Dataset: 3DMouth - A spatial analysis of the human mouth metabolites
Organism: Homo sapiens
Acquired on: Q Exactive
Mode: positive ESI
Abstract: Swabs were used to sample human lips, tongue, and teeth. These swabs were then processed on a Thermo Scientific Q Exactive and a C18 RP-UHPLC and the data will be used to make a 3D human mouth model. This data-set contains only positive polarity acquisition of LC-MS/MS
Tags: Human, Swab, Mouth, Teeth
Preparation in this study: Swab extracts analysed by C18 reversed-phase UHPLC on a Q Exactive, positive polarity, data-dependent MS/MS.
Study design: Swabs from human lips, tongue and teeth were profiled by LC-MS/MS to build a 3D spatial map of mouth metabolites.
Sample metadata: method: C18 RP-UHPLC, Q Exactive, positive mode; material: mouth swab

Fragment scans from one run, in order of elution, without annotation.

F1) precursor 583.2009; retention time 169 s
++++ (> 50 %): 303.0948
++ (5–20 %): 304.0981

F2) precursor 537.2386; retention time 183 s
++++ (> 50 %): 537.2390
+ (≤ 5 %): 114.0929 123.0928 140.0695 158.1193 345.1516 346.1602 519.2045 520.2085

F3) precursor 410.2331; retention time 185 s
++++ (> 50 %): 155.0701 365.1703
+++ (20–50 %): 259.1073 366.1736
++ (5–20 %): 89.0602 111.0443 133.0859 149.0708 156.0735 173.0809 193.0971 217.1070 233.1280 241.0965 277.1544 303.1334 321.1442 347.1594
+ (≤ 5 %): 83.0497 87.0445 113.0599 114.0915 123.0917 129.0546 158.1175 167.0815 194.1004 213.1017 215.1176 231.1127 260.1109 277.1187 285.1230 322.1470 348.1632 367.1753

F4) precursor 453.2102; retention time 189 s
++++ (> 50 %): 453.2107
+++ (20–50 %): 337.1268
++ (5–20 %): 114.0917 293.1369 331.1261 338.1295
+ (≤ 5 %): 89.0609 99.0454 103.0768 111.0454 123.0932 145.0739 155.0702 157.0840 158.1178 159.0675 173.0811 203.0942 215.0451 217.1068 239.0888 294.1404 305.1472 319.1158 331.0901 332.1357 337.0886 419.1988

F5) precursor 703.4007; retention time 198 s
++++ (> 50 %): 158.1176
+++ (20–50 %): 114.0917 155.0703 703.4016
++ (5–20 %): 159.1214 173.0809 459.2216
+ (≤ 5 %): 83.0495 111.0444 115.0951 156.0737 217.1070

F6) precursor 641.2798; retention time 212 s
++++ (> 50 %): 641.2791
++ (5–20 %): 519.1946 520.1975
+ (≤ 5 %): 114.0929 130.1592 149.0730 155.0703 173.0827 193.0995 217.1106 261.1361 293.1416 319.1202 337.1320 345.1512 493.2151 494.2300 519.1232

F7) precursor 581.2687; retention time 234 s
++++ (> 50 %): 155.0702 259.1076
+++ (20–50 %): 111.0443 173.0808 193.0971 231.1127
++ (5–20 %): 83.0497 129.0545 149.0710 156.0736 175.0502 175.0865 213.1019 215.1180 217.1072 241.0971 251.0799 260.1109 285.1237 303.1339 365.1704 433.2068 475.2065 563.2594 581.2668
+ (≤ 5 %): 127.0755 163.0276 199.0957 232.1162 261.1344 347.1593 361.1166 495.2769 519.2343 522.2955 537.2429

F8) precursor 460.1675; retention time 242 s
++++ (> 50 %): 244.0665
+++ (20–50 %): 155.0701 180.0429 245.0674
++ (5–20 %): 85.0653 111.0443 145.0220 158.0480 167.0351 167.0532 178.9999 189.0482 249.0416 271.0261 289.0365
+ (≤ 5 %): 83.0497 116.9634 156.0736 159.0482 173.0808 181.0435 190.0488 205.0156 222.0533 243.0690 246.0655 290.0394

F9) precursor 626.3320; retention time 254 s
++++ (> 50 %): 155.0702
+++ (20–50 %): 173.0809 217.1069 259.1076 581.2703
++ (5–20 %): 89.0602 111.0443 129.0548 133.0859 149.0710 156.0736 193.0972 231.1125 260.1110 261.1334 303.1338 365.1707 389.1806 433.2068 475.2069 477.2332 582.2740 609.3111
+ (≤ 5 %): 83.0496 114.0915 127.0754 137.0597 158.1176 199.0962 213.1022 241.0963 397.1614 397.6629 434.2099 519.2334 610.3146

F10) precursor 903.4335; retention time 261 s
++++ (> 50 %): 155.0702
+++ (20–50 %): 149.0709 173.0808 193.0972 217.1069 259.1075
++ (5–20 %): 83.0497 111.0443 156.0736 175.0503 175.0867 213.1021 261.1332 365.1704 389.1806 433.2067 581.2708 649.3056
+ (≤ 5 %): 101.0601 127.0754 129.0547 174.0843 194.1006 199.0963 215.1179 218.1102 231.1126 241.0965 255.1338 260.1105 303.1338 366.1739 434.2099 475.2071 477.2340 650.3098

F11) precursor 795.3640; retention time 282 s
++++ (> 50 %): 155.0702 173.0808
+++ (20–50 %): 217.1069 433.2066
++ (5–20 %): 83.0497 111.0443 129.0547 156.0736 259.1074 389.1801 434.2103 649.3064
+ (≤ 5 %): 101.0600 127.0754 149.0709 174.0841 193.0971 199.0962 218.1101 261.1331 303.1334 345.1540 390.1828 561.2543 605.2794

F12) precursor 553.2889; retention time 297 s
++++ (> 50 %): 553.2834
+ (≤ 5 %): 301.1676 345.1879

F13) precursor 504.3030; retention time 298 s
++++ (> 50 %): 103.0757
+++ (20–50 %): 147.1015
++ (5–20 %): 104.0790 147.0472 181.0710 207.0866 251.1127
+ (≤ 5 %): 95.0163 115.0756 135.0472 159.1015 163.0603 167.0554 191.0732 208.0870 252.1143 263.1130

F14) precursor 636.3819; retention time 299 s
++++ (> 50 %): 103.0757
+++ (20–50 %): 147.1015
++ (5–20 %): 104.0790 147.0471 191.0732 207.0865 251.1127
+ (≤ 5 %): 87.0445 89.0602 95.0163 115.0756 117.0913 133.0859 155.0702 159.1015 165.0578 167.0555 181.0710 235.0991 263.1128

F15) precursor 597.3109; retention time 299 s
++++ (> 50 %): 597.3094
+ (≤ 5 %): 89.0611 103.0767 111.0443 129.0925 155.0722 173.0806 217.1070 389.2146

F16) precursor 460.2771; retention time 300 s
++++ (> 50 %): 103.0757
+++ (20–50 %): 147.1015
++ (5–20 %): 104.0790 135.0473 147.0471 181.0711 207.0867 251.1124
+ (≤ 5 %): 95.0163 109.0318 148.1051 155.0703 159.1018 163.0600 167.0553 208.0876 263.1131

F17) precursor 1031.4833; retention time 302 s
++++ (> 50 %): 155.0702
+++ (20–50 %): 111.0443 173.0808 193.0972 217.1069 259.1075
++ (5–20 %): 83.0497 129.0548 149.0710 156.0736 175.0503 213.1024 231.1125 260.1106 261.1335 303.1336 365.1703 389.1806 433.2066 649.3065
+ (≤ 5 %): 89.0610 101.0601 127.0755 158.1179 174.0838 175.0872 199.0960 215.1210 218.1104 241.0973 345.1602 347.1590 366.1732 434.2100 475.2175 581.2687

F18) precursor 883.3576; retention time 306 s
++++ (> 50 %): 883.3574
++ (5–20 %): 155.0701 173.0809 217.1069
+ (≤ 5 %): 111.0443 114.0926 149.0727 156.0762 389.1786 433.2150 647.2461 709.3148 710.3190 717.3018 735.2907 736.3122

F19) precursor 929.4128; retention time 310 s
++++ (> 50 %): 155.0702
+++ (20–50 %): 111.0443 173.0809 217.1070 219.0764
++ (5–20 %): 83.0497 156.0736 220.0796 261.1332 281.1131 389.1805 433.2067 649.3065
+ (≤ 5 %): 89.0602 101.0601 107.0706 113.0599 127.0755 129.0547 174.0843 175.0503 199.0965 201.0658 218.1102 263.1027 325.1392 434.2097 435.1746

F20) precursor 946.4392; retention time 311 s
++++ (> 50 %): 155.0702
+++ (20–50 %): 173.0808 217.1070 219.0763 433.2065
++ (5–20 %): 83.0497 111.0443 156.0736 220.0796 261.1331 281.1129 325.1391 389.1803 435.1740 649.3063
+ (≤ 5 %): 89.0602 101.0601 107.0706 127.0756 129.0547 174.0842 175.0504 199.0964 201.0655 218.1103 263.1025 391.1487 434.2101 477.2331 607.2489 650.3104 651.2738 929.4135 930.4152

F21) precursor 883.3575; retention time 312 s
++++ (> 50 %): 155.0702 883.3577
++ (5–20 %): 111.0443 173.0809 217.1069 219.0764 389.1803 433.2070
+ (≤ 5 %): 83.0498 89.0601 101.0599 103.0755 113.0601 127.0755 129.0549 149.0713 156.0736 174.0841 199.0960 218.1107 261.1333 345.1540 405.1645 434.2114 435.1763 477.2346 558.2183 561.2538 605.2783 649.3086 709.3132 717.2839 735.2969 865.4034

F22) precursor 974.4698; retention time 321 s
++++ (> 50 %): 155.0702
+++ (20–50 %): 173.0808 217.1070 219.0763 433.2066
++ (5–20 %): 107.0706 111.0443 156.0736 261.1330 281.1128 325.1395 389.1806 435.1748 649.3067 929.4111
+ (≤ 5 %): 83.0497 89.0602 127.0754 129.0547 151.0340 174.0845 199.0965 201.0656 218.1104 220.0797 263.1024 345.1532 347.1598 391.1485 434.2092 477.2331 607.2498 650.3089 651.2769 930.4120

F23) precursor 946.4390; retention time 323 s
++++ (> 50 %): 155.0702 219.0762
+++ (20–50 %): 173.0808 217.1069 433.2066
++ (5–20 %): 83.0497 111.0443 156.0735 220.0795 261.1329 281.1128 325.1388 389.1801 434.2097 435.1740 649.3063
+ (≤ 5 %): 89.0602 101.0600 107.0705 127.0755 129.0546 174.0841 199.0964 218.1102 237.0868 263.1024 347.1599 391.1489 477.2327 484.1833 607.2484 650.3088 651.2728 929.4115 930.4142

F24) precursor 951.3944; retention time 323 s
++++ (> 50 %): 951.3938
+ (≤ 5 %): 155.0722 486.1931 777.3667 907.3975

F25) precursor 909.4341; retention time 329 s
++++ (> 50 %): 155.0702
+++ (20–50 %): 173.0808 217.1069
++ (5–20 %): 83.0497 111.0443 156.0736 389.1802 433.2069
+ (≤ 5 %): 113.0599 127.0755 129.0547 137.0597 199.0964 218.1103 261.1331 865.4050 909.4331

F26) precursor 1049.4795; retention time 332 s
++++ (> 50 %): 155.0702
+++ (20–50 %): 111.0443 173.0808 217.1070
++ (5–20 %): 83.0497 129.0548 156.0736 229.1068 389.1804 433.2068 1049.4789
+ (≤ 5 %): 101.0602 112.0492 123.0810 127.0755 147.0650 147.0804 174.0841 175.0777 185.0809 199.0967 218.1104 247.1004 345.1556 371.1770 649.3091

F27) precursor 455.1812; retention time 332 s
++++ (> 50 %): 155.0702
+++ (20–50 %): 111.0443 173.0808 208.1017
++ (5–20 %): 83.0497 100.0523 127.0755 129.0547 156.0736 217.1072 255.0726 259.0745 261.1022 261.1332
+ (≤ 5 %): 83.0859 89.0601 101.0603 113.0599 114.0917 125.0188 137.0596 167.0205 169.0448 174.0844 199.0966 230.1152 277.0573 316.1518 347.1276 365.1105 369.1526 389.1802 432.1660 432.6676

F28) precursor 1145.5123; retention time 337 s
++++ (> 50 %): 155.0701
+++ (20–50 %): 173.0808 217.1069 219.0762
++ (5–20 %): 83.0497 111.0443 129.0547 156.0735 261.1331 433.2066
+ (≤ 5 %): 101.0600 107.0706 113.0599 127.0754 174.0842 175.0502 199.0963 201.0658 218.1103 220.0795 263.1024 281.1125 325.1389 389.1800 434.2094 435.1742 649.3059

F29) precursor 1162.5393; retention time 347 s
++++ (> 50 %): 155.0701
+++ (20–50 %): 173.0808 217.1069 219.0762
++ (5–20 %): 83.0497 111.0443 156.0735 261.1330 281.1127 325.1390 389.1803 433.2065 649.3058
+ (≤ 5 %): 89.0602 107.0705 127.0754 129.0547 199.0964 218.1101 220.0795 263.1023 434.2099 435.1747 650.3103

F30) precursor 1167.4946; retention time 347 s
++++ (> 50 %): 1167.4932
++ (5–20 %): 155.0700
+ (≤ 5 %): 83.0503 111.0453 156.0756 173.0831 174.0883 217.1099 218.1122 219.0798 473.2064 543.2512 592.7408 671.2961 689.3088 993.4514 1123.5162
